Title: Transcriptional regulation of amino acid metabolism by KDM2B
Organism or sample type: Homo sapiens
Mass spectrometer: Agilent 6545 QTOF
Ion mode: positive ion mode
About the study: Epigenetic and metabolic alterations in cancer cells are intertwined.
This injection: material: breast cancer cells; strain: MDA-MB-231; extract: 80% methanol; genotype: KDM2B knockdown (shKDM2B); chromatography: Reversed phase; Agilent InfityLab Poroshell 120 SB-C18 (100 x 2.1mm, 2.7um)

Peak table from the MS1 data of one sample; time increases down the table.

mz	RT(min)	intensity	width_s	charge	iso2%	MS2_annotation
324.2633	15.27	6.0e6	4	1	2
557.4059	15.27	1.4e6	3	1	8	C32H53N4O4+
277.1794	15.29	8.4e6	4	1	-
249.1843	15.31	1.6e7	4	1	-
258.2789	15.36	6.5e7	4	1	1
332.3299	15.36	7.0e6	5	1	3
271.2259	15.40	1.6e6	5	1	-
498.2681	15.41	1.7e6	4	1	6
228.1953	15.49	4.5e6	24	1	-	C13H26NO2+
425.1371	15.52	3.2e6	5	1	-
307.2008	15.52	1.4e6	4	1	-
279.1583	15.60	2.0e7	5	1	2
324.2157	15.60	1.9e6	5	-	-
332.3299	15.61	1.2e7	5	1	3
181.0492	15.61	2.4e6	5	1	-
163.0385	15.61	2.1e6	6	-	-
313.1426	15.63	1.5e7	5	1	-	C19H20O4 [M+H]+
358.2004	15.63	2.0e6	5	1	-
91.0544	15.63	1.8e6	5	1	-
329.1821	15.67	1.8e6	4	-	-
310.2003	15.68	5.1e7	4	1	2
307.2011	15.68	3.6e7	4	1	2
219.1737	15.68	2.5e7	4	1	1
338.2310	15.68	5.2e6	4	1	3	C19H32NO4+
247.1686	15.68	4.1e6	4	1	-	C16H23O2+
503.1479	15.68	3.5e6	6	1	7
352.2581	15.68	1.9e6	4	1	4
253.2264	15.74	2.0e6	6	1	-	C15H29N2O+
200.2004	15.76	7.0e6	4	1	-	C12H26NO+
291.2058	15.85	5.8e7	4	1	-
219.1736	15.85	5.8e7	4	1	1
336.2632	15.85	8.5e6	4	1	-
581.4042	15.85	1.6e6	4	1	7
313.1879	15.85	1.4e6	3	-	-
236.2000	15.86	2.1e6	4	1	-	C15H26NO+
293.1739	15.87	1.8e6	7	1	-
284.3307	15.97	2.9e6	4	-	-
360.3613	15.97	1.4e6	5	1	-
271.2260	15.99	1.9e7	6	1	-	C16H31O3+
285.2413	15.99	1.9e7	5	1	2
288.2520	15.99	7.0e6	6	1	-	C16H34NO3+
316.2833	15.99	3.3e6	5	1	-
293.1738	16.03	2.0e6	8	1	-
399.2500	16.10	2.4e6	3	1	3	C18H39O7P [M+H]+
360.3614	16.12	3.3e6	5	1	-
255.2312	16.14	2.9e6	7	1	-	C16H31O2+
310.2371	16.15	1.1e7	4	1	-	C18H32NO3+
107.0493	16.15	1.5e6	4	-	-
371.3697	16.15	1.5e6	31	-	-
252.1948	16.16	1.7e6	4	-	-
319.2007	16.18	7.4e6	4	1	2
336.2269	16.18	1.4e6	4	1	-	C18H30N3O3+
288.2519	16.32	4.3e6	4	1	-	C16H34NO3+
271.2259	16.32	3.4e6	4	1	-	C16H31O3+
285.2412	16.32	2.5e6	5	1	-	C17H33O3+
253.2150	16.32	1.6e6	4	1	-	C16H29O2+
304.2476	16.33	4.6e6	4	1	-
199.1685	16.33	1.8e6	4	1	-
360.3614	16.35	6.7e6	4	1	-	C25H46N+
325.3204	16.35	1.7e6	6	1	-
271.2260	16.49	6.6e6	4	1	-	C16H31O3+
288.2520	16.49	2.4e6	4	1	-	C16H34NO3+
253.2150	16.49	1.6e6	5	1	-	C16H29O2+
285.2413	16.50	3.5e6	6	1	-
299.2575	16.51	1.8e6	6	1	-	C18H35O3+
316.2833	16.51	1.6e6	6	1	-
281.2469	16.52	2.1e6	5	1	-	C18H33O2+
284.2943	16.52	2.0e6	10	-	-
255.2314	16.58	1.4e6	5	-	-
244.1901	16.61	3.6e6	10	1	-	C13H26NO3+
228.1954	16.62	1.2e7	10	1	-	C13H26NO2+
271.2259	16.73	4.6e6	5	1	-	C16H31O3+
285.2412	16.73	2.5e6	5	1	-
281.2581	16.87	2.5e6	7	1	-
353.3510	16.94	1.4e6	9	1	-
388.3920	16.94	1.4e6	4	1	-
299.2577	16.95	1.0e7	8	1	2	C18H35O3+
383.3987	16.95	5.6e6	12	-	-
338.3415	16.96	1.3e8	12	1	-	C22H44NO+
313.2727	16.96	8.0e6	7	1	-	C19H37O3+
675.6744	16.98	2.9e6	9	1	15	C44H87N2O2+
219.1736	16.98	2.5e6	8	1	-
384.4017	16.99	1.5e6	12	-	-
344.3149	16.99	1.5e6	8	1	-
355.3677	16.99	1.4e6	17	-	-
316.2834	17.00	4.6e6	12	1	-	C18H38NO3+
340.3472	17.01	3.9e6	12	-	-
283.2625	17.01	2.6e6	11	1	-
288.2521	17.01	1.8e6	4	1	-
271.2259	17.02	3.1e6	4	-	-	C16H31O3+
732.7389	17.02	2.2e6	12	-	-
251.0459	17.07	1.1e7	4	1	-
363.1708	17.07	6.2e6	4	1	2
408.2286	17.07	1.7e6	4	1	-
359.3142	17.08	4.4e6	8	-	-	MG 18:0, C21H42O4 [M+H]+
376.3418	17.09	5.9e6	7	1	4
310.3100	17.10	1.4e7	8	1	3
104.1070	17.14	2.6e6	6	-	-
379.2373	17.21	3.6e6	4	1	-
316.2833	17.29	2.3e6	5	1	-
663.4517	17.32	8.5e6	30	1	11
680.4790	17.32	3.9e6	30	1	12
391.2829	17.38	1.7e7	6	1	4
242.2468	17.41	1.7e6	3	1	-	C15H32NO+
299.2576	17.45	2.8e6	5	1	-	C18H35O3+
316.2834	17.45	1.6e6	3	1	-
175.9847	17.45	1.6e6	272	-	-
104.1070	17.46	3.6e6	5	-	-
447.3462	17.47	2.2e6	74	-	-
336.3245	17.48	2.6e6	5	1	-
436.4315	17.49	1.1e7	102	-	-
429.4394	17.49	8.8e6	102	-	-
475.2953	17.55	3.3e6	12	-	-
343.2626	17.55	2.6e6	4	1	-
492.3219	17.55	1.6e6	10	1	-
352.3201	17.59	2.3e6	6	1	-
299.2575	17.64	1.7e6	5	-	-
419.3154	17.66	3.4e7	46	1	4
537.5337	17.66	1.6e7	25	1	7
464.3719	17.66	3.1e6	47	1	-	C28H50NO4+
438.3770	17.69	1.8e6	10	1	-
482.4035	17.71	1.9e6	10	-	-	C25H56NO7+
442.4423	17.71	1.5e6	48	-	-
570.4553	17.74	3.6e6	10	1	-	C29H64NO9+
614.4831	17.74	3.1e6	9	1	10
102.1280	17.75	2.4e7	209	-	-
658.5075	17.75	2.0e6	8	1	8
565.5665	17.76	1.0e7	37	1	8
336.3252	17.76	4.2e6	6	1	-
340.3560	17.76	3.2e6	10	1	2
430.4428	17.77	2.4e6	129	1	-
457.4612	17.77	1.5e6	37	-	-
526.4311	17.81	2.7e6	10	-	-
428.4362	17.82	7.4e7	102	-	-
494.3180	17.83	9.0e6	7	1	5
477.2918	17.83	3.1e6	6	-	-
256.2623	17.86	1.1e7	3	1	-
456.4580	17.86	4.5e6	37	-	-
356.3513	17.89	2.0e6	6	1	-	C22H46NO2+
200.1637	17.98	3.1e6	4	1	-	C11H22NO2+
103.1311	17.98	1.8e6	205	-	-
549.4903	18.00	2.3e6	71	-	-
562.5037	18.00	1.5e6	65	-	-
433.3306	18.02	8.8e6	39	1	-
550.4823	18.02	2.0e6	67	-	-
671.5633	18.02	2.0e6	52	1	23
411.4014	18.04	7.2e6	86	1	-
559.4928	18.04	5.4e6	69	1	-
666.5337	18.04	2.0e6	58	-	-
123.0469	18.04	1.4e6	93	-	-
427.4327	18.05	2.2e8	102	-	-
348.3092	18.05	9.3e6	5	1	3	C19H42NO4+
88.1124	18.05	9.1e6	184	-	-
331.2836	18.05	8.7e6	5	1	2
371.3697	18.05	6.9e6	103	-	-
548.4869	18.05	5.3e6	71	-	-
315.3066	18.05	4.1e6	102	-	-
437.4344	18.05	3.6e6	102	-	-
455.4625	18.05	2.9e6	79	-	-
545.4775	18.05	2.4e6	61	1	-
444.4216	18.05	2.3e6	75	-	-
313.2724	18.05	2.2e6	5	1	-
353.2645	18.05	2.1e6	5	1	-
588.5562	18.05	2.1e6	68	-	-
525.4878	18.05	2.0e6	58	1	-
476.4126	18.05	1.9e6	48	1	-
585.5441	18.05	1.8e6	63	-	-
374.3055	18.05	1.5e6	5	-	-
363.2734	18.06	2.7e6	73	-	-
282.2784	18.10	2.0e6	5	-	-
104.1070	18.12	3.6e6	41	-	-
496.4189	18.13	1.9e6	12	1	-
540.4466	18.14	2.1e6	9	1	6
584.4706	18.15	1.4e6	8	-	-
366.3723	18.20	3.0e6	9	1	-
372.3732	18.23	1.8e6	102	-	-
441.4465	18.24	4.0e6	91	-	-
87.0808	18.34	6.2e6	73	-	-
101.0963	18.36	1.6e6	67	-	-
149.0120	18.50	1.6e7	40	-	-
181.0376	18.50	3.0e6	36	-	-
105.0717	18.50	1.7e6	243	1	-
158.0121	18.55	1.4e6	35	-	-
116.9859	18.61	6.7e6	42	-	-
166.9846	18.62	1.9e6	218	-	-
163.9872	18.73	1.8e6	33	-	-
164.9842	18.92	3.0e7	66	1	-
151.0050	18.92	9.4e6	58	1	-
118.9790	18.92	7.6e6	74	-	-
132.9581	18.92	6.5e6	73	-	-
173.9842	18.92	6.0e6	66	-	-
141.9581	18.92	1.7e6	71	-	-
98.9844	18.92	1.4e6	73	-	-
197.0099	18.95	1.6e6	57	-	-
162.9885	19.02	1.7e6	60	-	-
191.1536	19.10	2.2e6	32	1	-
232.1799	19.28	1.5e6	35	-	-
136.9891	19.42	2.4e6	90	-	-
196.0022	19.50	7.9e6	70	-	-
173.0283	19.67	6.3e6	59	-	-
